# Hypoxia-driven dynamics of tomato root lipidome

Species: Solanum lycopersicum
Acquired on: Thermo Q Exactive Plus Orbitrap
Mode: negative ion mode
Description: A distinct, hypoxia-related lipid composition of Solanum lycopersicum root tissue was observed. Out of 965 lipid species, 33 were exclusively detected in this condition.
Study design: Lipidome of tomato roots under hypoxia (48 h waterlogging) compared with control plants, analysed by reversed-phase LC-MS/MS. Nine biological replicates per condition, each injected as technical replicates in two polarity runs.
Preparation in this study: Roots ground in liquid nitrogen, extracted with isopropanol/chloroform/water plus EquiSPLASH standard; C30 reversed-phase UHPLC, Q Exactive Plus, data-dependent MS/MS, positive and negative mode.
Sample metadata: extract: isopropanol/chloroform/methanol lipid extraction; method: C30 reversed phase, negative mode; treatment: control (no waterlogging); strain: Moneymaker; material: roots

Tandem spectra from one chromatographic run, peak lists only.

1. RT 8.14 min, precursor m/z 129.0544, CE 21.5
70.902=18, 74.019=16, 75.103=19, 84.937=36, 84.984=36, 85.028=62, 99.924=100, 129.055=23.

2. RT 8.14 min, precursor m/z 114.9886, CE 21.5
68.994=10, 97.930=12, 99.924=100.

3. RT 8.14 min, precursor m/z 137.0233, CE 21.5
57.962=10, 75.027=10, 93.033=99, 137.024=100.

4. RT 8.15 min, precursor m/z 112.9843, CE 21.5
68.994=100, 112.984=10.

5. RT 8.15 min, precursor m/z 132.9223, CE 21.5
100.932=10, 115.919=100, 116.920=4, 132.922=20.

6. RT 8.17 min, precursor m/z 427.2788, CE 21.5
124.982=6, 147.055=7, 163.033=28, 236.995=6, 399.283=16, 427.279=100.

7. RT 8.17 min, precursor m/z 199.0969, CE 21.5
71.048=67, 71.052=31, 96.925=44, 97.930=35, 99.924=83, 110.942=38, 155.106=60, 156.893=69, 166.890=20, 199.097=100.

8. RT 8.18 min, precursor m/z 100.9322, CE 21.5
99.924=23, 100.899=1, 100.925=20, 100.932=100, 100.963=1.

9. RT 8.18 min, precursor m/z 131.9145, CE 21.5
70.098=3, 99.924=7, 100.932=6, 115.919=100.

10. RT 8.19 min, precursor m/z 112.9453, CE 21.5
68.994=100.

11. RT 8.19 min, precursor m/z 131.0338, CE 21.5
52.989=3, 85.065=7, 87.044=13, 98.938=7, 99.924=29, 113.925=100, 131.034=7.

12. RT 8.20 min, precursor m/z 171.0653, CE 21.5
53.956=11, 89.891=11, 115.920=13, 127.076=100, 127.112=13, 171.066=56.

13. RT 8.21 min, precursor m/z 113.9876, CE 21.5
68.994=100, 69.998=90, 97.930=49, 113.988=13.

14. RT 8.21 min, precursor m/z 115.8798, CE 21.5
70.239=11, 99.924=100, 115.879=6.

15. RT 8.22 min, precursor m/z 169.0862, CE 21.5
70.993=20, 70.997=11, 71.049=7, 97.064=9, 125.060=12, 125.096=100, 143.850=7, 145.830=5, 169.086=39.

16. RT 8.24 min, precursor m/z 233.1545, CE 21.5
52.989=1, 131.044=1, 219.050=1, 233.154=100.

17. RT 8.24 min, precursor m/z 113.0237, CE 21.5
68.994=100.

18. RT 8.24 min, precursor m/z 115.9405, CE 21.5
99.924=100.

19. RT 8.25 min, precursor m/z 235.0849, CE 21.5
70.024=100, 89.924=12, 90.932=24, 102.932=11, 103.919=23, 125.151=11, 128.984=12, 145.015=56, 146.958=24, 199.851=14.

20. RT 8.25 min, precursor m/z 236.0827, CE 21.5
91.930=27, 103.919=32, 112.984=12, 135.993=11, 145.930=14, 174.008=24, 176.024=72, 178.040=100, 195.172=9, 236.085=16.

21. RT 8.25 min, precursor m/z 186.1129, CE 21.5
59.052=5, 71.997=4, 100.002=5, 125.096=59, 142.897=9, 158.892=20, 186.113=100.

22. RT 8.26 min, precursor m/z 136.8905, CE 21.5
75.084=1, 93.033=11, 136.891=100.

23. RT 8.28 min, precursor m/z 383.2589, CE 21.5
55.943=3, 70.903=17, 238.856=4, 383.259=100.

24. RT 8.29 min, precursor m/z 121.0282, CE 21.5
69.004=65, 94.029=4, 108.115=3, 121.028=100.

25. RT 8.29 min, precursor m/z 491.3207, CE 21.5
71.070=4, 96.958=1, 149.936=1, 163.033=3, 193.926=3, 196.145=1, 298.864=1, 342.857=2, 491.320=100.

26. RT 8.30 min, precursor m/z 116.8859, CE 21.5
71.046=5, 99.924=100, 100.924=19.

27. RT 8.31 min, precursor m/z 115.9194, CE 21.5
99.924=11, 115.919=100.

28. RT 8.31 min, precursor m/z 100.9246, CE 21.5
99.924=29, 100.899=1, 100.925=24, 100.932=100, 100.962=1.

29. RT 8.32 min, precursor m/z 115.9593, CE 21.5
99.924=100.

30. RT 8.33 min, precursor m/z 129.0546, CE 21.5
84.937=19, 84.983=46, 85.028=37, 99.924=100, 129.055=28.

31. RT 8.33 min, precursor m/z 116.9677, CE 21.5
99.924=100, 100.924=18, 116.968=7.

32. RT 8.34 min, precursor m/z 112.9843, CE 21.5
68.994=100, 112.984=9.

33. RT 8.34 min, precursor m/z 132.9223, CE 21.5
100.932=10, 115.919=100, 116.920=4, 132.922=19.

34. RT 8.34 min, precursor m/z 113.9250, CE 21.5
59.049=1, 68.994=22, 69.998=20, 71.070=2, 97.930=10, 113.925=100.

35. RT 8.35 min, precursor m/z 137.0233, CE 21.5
93.033=100, 108.020=16, 137.024=97.

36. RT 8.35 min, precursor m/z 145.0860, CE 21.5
99.924=7, 100.932=85, 101.932=9, 115.919=100, 116.920=10, 116.927=5.

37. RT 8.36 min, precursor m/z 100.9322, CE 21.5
83.929=1, 100.932=100.

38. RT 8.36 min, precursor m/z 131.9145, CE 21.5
70.097=3, 99.924=6, 100.932=6, 115.919=100.

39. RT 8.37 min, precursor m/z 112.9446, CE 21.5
68.994=100.

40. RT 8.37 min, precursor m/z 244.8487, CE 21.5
73.075=3, 99.924=12, 158.834=3, 180.988=10, 200.858=100, 242.912=3.

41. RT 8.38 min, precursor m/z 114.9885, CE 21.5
68.994=9, 97.930=11, 99.924=100.

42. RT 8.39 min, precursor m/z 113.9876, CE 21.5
59.049=3, 68.994=100, 69.998=83, 81.868=2, 92.987=2, 97.930=53, 113.988=15.

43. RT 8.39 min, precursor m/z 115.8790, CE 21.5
99.924=100, 115.877=6.

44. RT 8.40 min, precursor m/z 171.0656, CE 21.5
68.907=45, 68.911=100, 127.075=56, 171.066=21.

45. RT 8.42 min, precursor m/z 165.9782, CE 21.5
55.058=1, 57.974=1, 67.067=1, 70.048=6, 116.927=1, 134.006=1, 165.978=100.

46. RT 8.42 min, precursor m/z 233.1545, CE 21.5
83.049=2, 120.888=1, 188.943=1, 203.974=1, 233.154=100.

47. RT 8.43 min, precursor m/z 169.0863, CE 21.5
52.991=8, 55.964=7, 58.900=6, 68.092=7, 97.065=13, 125.060=16, 125.096=100, 169.086=51.

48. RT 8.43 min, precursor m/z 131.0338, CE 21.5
85.064=7, 87.044=19, 98.938=5, 99.924=41, 113.925=100, 131.034=8.

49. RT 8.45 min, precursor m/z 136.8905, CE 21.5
53.009=1, 58.978=1, 93.033=12, 136.891=100.

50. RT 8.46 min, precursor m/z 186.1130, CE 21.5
88.034=4, 99.924=8, 125.096=52, 142.897=10, 158.892=20, 177.054=4, 186.113=100.

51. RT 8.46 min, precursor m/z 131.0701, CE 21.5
59.012=2, 85.064=4, 87.044=13, 98.938=7, 99.924=29, 113.023=4, 113.925=100, 131.070=11.

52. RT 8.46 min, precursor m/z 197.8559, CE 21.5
97.930=4, 140.004=3, 166.889=3, 197.856=100.

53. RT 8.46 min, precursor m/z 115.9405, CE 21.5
99.924=100.

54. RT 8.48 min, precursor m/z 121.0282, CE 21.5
71.017=6, 71.021=7, 94.028=4, 98.130=2, 116.913=2, 121.028=100.

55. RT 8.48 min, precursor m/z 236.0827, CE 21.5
60.027=11, 87.924=13, 91.930=27, 103.919=39, 115.866=8, 174.009=16, 176.025=64, 178.040=100, 236.083=25.

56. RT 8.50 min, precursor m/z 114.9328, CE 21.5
68.994=9, 71.043=4, 97.930=13, 99.924=76, 114.933=100.

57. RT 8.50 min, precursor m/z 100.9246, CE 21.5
99.924=27, 100.900=1, 100.925=25, 100.932=100.

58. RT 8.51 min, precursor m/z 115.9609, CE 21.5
99.924=100, 115.958=5.

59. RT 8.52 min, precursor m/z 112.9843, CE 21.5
68.994=100, 112.984=10.

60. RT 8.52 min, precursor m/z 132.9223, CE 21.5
100.932=10, 115.919=100, 116.920=5, 132.922=19.

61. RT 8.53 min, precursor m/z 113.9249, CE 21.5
68.994=25, 69.998=22, 71.071=3, 97.930=13, 113.925=100.

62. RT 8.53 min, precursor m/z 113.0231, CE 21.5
68.994=100.

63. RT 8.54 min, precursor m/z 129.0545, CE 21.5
70.902=93, 84.937=33, 84.984=32, 85.028=38, 99.924=100, 101.023=22.

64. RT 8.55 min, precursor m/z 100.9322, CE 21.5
99.924=24, 100.901=1, 100.925=20, 100.932=100, 100.967=1.

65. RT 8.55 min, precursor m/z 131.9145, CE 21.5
70.095=2, 99.924=7, 100.932=7, 115.919=100.

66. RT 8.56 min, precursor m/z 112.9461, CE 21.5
68.994=100.

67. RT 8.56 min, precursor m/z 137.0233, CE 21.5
90.927=10, 93.033=90, 99.925=13, 108.021=13, 137.023=100.

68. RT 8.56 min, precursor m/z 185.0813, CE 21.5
78.096=9, 99.924=16, 116.928=9, 118.991=10, 125.096=18, 140.899=45, 141.091=90, 156.894=100, 175.088=10, 185.081=64.

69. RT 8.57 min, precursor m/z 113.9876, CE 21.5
68.994=100, 69.998=86, 97.930=36, 113.988=18.

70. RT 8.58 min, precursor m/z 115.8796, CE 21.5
69.437=23, 99.924=100, 115.880=5.

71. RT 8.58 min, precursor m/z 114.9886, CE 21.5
68.994=10, 69.920=8, 97.930=11, 99.924=100.

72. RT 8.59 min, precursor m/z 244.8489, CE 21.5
85.974=3, 99.925=13, 140.946=3, 160.892=4, 180.989=14, 183.812=3, 200.858=100, 206.880=3.

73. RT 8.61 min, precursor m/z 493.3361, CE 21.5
70.046=4, 87.005=1, 96.958=1, 260.747=1, 284.284=1, 298.864=1, 493.336=100.

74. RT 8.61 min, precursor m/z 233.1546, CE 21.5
72.029=1, 99.066=1, 124.137=1, 149.912=1, 205.017=1, 233.154=100.

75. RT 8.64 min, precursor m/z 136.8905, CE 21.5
78.998=1, 93.033=13, 100.924=1, 136.891=100.

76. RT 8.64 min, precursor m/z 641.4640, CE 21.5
125.096=100, 159.102=24, 163.033=24, 165.978=10, 187.097=13, 243.124=19, 255.233=33, 403.234=51, 499.365=66, 641.464=84.

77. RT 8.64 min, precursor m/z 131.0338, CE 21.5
62.933=3, 85.065=7, 87.044=16, 98.938=6, 99.924=28, 113.925=100, 131.034=7.

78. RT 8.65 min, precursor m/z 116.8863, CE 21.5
99.924=100, 100.925=14.

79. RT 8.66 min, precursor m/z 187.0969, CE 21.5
59.012=4, 113.925=2, 115.919=3, 125.096=43, 126.100=3, 142.897=12, 143.898=10, 158.892=13, 159.893=19, 187.097=100.

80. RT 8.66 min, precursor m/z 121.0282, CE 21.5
63.055=3, 70.055=27, 74.032=3, 100.924=3, 112.944=3, 121.028=100.

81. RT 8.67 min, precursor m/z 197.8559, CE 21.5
70.054=10, 70.058=13, 97.930=3, 112.984=3, 128.888=2, 153.091=5, 197.856=100.

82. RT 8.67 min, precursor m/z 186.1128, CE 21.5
53.979=4, 99.925=8, 125.096=64, 142.897=18, 143.072=5, 158.892=29, 158.904=4, 186.113=100.

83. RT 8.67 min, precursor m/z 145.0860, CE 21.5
99.924=6, 100.932=37, 101.932=4, 115.919=100, 116.919=11, 116.927=4.

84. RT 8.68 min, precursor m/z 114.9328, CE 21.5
68.994=13, 71.043=5, 97.930=13, 99.924=81, 114.933=100.

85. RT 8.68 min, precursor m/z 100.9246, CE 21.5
99.924=27, 100.899=1, 100.925=26, 100.932=100.

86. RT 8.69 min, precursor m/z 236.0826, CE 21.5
91.930=21, 103.919=42, 107.925=9, 145.930=9, 165.148=8, 174.009=18, 176.025=71, 178.040=100, 190.928=16, 236.082=24.

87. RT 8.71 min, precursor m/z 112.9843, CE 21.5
68.994=100, 112.984=9.

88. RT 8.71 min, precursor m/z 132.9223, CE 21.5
100.932=11, 115.919=100, 116.920=5, 132.922=19.

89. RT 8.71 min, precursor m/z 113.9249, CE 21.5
68.994=24, 69.998=22, 71.072=3, 74.026=1, 81.032=1, 91.944=1, 97.930=13, 113.925=100.

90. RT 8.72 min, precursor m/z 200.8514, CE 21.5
99.924=100.

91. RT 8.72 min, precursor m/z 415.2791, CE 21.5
55.894=1, 147.055=3, 162.025=3, 163.033=33, 192.243=1, 197.856=2, 199.851=1, 347.772=1, 387.285=16, 415.279=100.

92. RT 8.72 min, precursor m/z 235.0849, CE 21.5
90.932=92, 94.043=21, 103.919=52, 104.927=26, 106.927=35, 119.148=22, 145.016=100, 146.959=54, 199.851=59.

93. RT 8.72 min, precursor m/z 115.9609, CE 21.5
70.428=12, 99.924=100.

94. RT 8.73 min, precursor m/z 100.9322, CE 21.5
99.924=28, 100.902=1, 100.925=23, 100.932=100, 100.966=1.

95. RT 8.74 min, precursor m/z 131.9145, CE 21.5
70.025=4, 99.924=7, 100.932=6, 115.919=100.

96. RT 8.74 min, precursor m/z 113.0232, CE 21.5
68.994=100.

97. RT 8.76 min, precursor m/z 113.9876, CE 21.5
59.049=3, 68.994=100, 69.998=88, 97.930=43, 113.988=15.

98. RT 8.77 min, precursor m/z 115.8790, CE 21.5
99.924=100, 115.877=6.

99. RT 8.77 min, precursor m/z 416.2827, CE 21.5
163.032=16, 164.036=9, 197.856=9, 198.863=11, 199.850=5, 200.858=4, 303.676=3, 346.353=3, 388.287=12, 416.282=100.

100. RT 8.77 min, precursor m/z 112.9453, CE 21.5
68.994=100.
